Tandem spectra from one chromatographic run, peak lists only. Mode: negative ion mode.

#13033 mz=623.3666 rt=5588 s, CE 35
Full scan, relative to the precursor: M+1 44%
322.1561, 0.06
342.8248, 0.07
366.2437, 0.06
371.1292, 0.08
442.3242, 0.07
480.3273, 1.00
481.3192, 0.76
504.4775, 0.08
517.9409, 0.06
540.4532, 0.29
578.5524, 0.05
580.4839, 0.14
582.4608, 0.07
588.4180, 0.15
589.2741, 0.05
596.4078, 0.06
605.6880, 0.15
606.6310, 0.08

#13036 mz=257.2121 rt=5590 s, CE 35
195.1625, 0.09
199.0159, 0.03
211.1556, 0.42
213.1949, 0.15
225.1832, 0.07
237.0598, 0.12
239.2327, 1.00
239.9031, 0.08

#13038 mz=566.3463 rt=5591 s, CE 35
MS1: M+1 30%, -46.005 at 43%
270.1160, 0.03
281.3000, 0.04
320.7793, 0.04
506.3297, 1.00
519.1042, 0.08
522.5748, 0.05
530.2649, 0.04

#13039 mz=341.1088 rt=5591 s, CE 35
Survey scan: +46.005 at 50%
112.8993, 0.24
118.9253, 0.14
130.9375, 0.12
143.0219, 0.25
158.1214, 0.13
160.9272, 0.21
179.1123, 1.00
182.9219, 0.15
184.0197, 0.13
207.1811, 0.12
209.1873, 0.09
253.1594, 0.11
257.2628, 0.30
272.8003, 0.13
297.3323, 0.42
299.8257, 0.15
322.3507, 0.42
325.3683, 0.29

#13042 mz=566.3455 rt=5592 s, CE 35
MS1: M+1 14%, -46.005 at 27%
281.3395, 0.06
467.0971, 0.03
506.3915, 1.00
520.3109, 0.06
522.4257, 0.03

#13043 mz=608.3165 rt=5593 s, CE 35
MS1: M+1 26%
234.0558, 0.27
238.2448, 0.17
319.1140, 0.20
350.3878, 0.27
396.1882, 0.38
402.0528, 0.38
423.1320, 0.26
452.3822, 0.24
507.5322, 0.23
536.3702, 0.56
546.5225, 0.23
554.9252, 0.26
561.9113, 0.33
563.4644, 0.31
570.4367, 0.51
572.6839, 1.00
576.8401, 0.59
590.5997, 0.39

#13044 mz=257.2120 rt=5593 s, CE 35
99.1127, 0.04
127.9950, 0.06
133.1739, 0.07
145.1080, 0.08
177.0011, 0.20
189.9982, 0.04
193.1044, 0.22
199.0132, 0.05
199.8118, 0.05
213.2104, 0.41
224.9191, 0.07
236.9805, 0.09
239.1495, 1.00
241.0633, 0.49

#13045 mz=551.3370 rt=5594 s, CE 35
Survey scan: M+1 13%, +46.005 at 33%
180.9593, 0.12
299.1440, 0.13
317.2697, 1.00
383.4017, 0.13
387.2665, 0.13
393.3084, 0.15
397.2881, 0.25
453.5078, 0.22
467.1675, 0.25
471.4421, 0.35
489.5098, 0.60
493.4886, 0.16
497.2795, 0.18
505.0170, 0.24
507.2131, 0.34
515.3038, 0.19
533.0539, 0.44
533.8932, 0.35

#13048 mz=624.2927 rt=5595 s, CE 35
480.3383, 1.00
481.3661, 0.30
539.8892, 0.12
540.6379, 0.04
579.7344, 0.04
605.1973, 0.06

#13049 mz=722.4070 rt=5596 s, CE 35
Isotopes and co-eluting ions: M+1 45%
227.1000, 0.04
255.2647, 1.00
256.1633, 0.15
269.1905, 0.03
391.3232, 0.30
392.3881, 0.09
465.4340, 0.15
466.5552, 0.03
468.3220, 0.07
483.5156, 0.07
668.8065, 0.05
675.8723, 0.13
676.4752, 0.04
678.8618, 0.03
686.7076, 0.09
690.5946, 0.04
703.9968, 0.09
711.7400, 0.04

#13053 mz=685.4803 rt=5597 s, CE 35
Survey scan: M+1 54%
238.2400, 0.04
279.2687, 1.00
353.7603, 0.04
357.3340, 0.06
423.2318, 0.08
607.5558, 0.03
625.4518, 0.05
639.0843, 0.04
641.1906, 0.04

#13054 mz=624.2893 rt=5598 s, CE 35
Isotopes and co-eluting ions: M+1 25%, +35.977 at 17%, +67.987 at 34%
480.3807, 1.00
481.3544, 0.25
504.4559, 0.04
540.0871, 0.07
542.9979, 0.03
578.3577, 0.07
586.4563, 0.05
606.9522, 0.05

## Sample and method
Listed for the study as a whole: Petroselinum crispum, blank sample
Mass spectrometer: LTQ-FT (Thermo Fisher Scientific)
This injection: treatment: cultivation shelf grown; organism: Petroselinum crispum; tissue: root
Data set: LC-MS analysis of parsley
Repository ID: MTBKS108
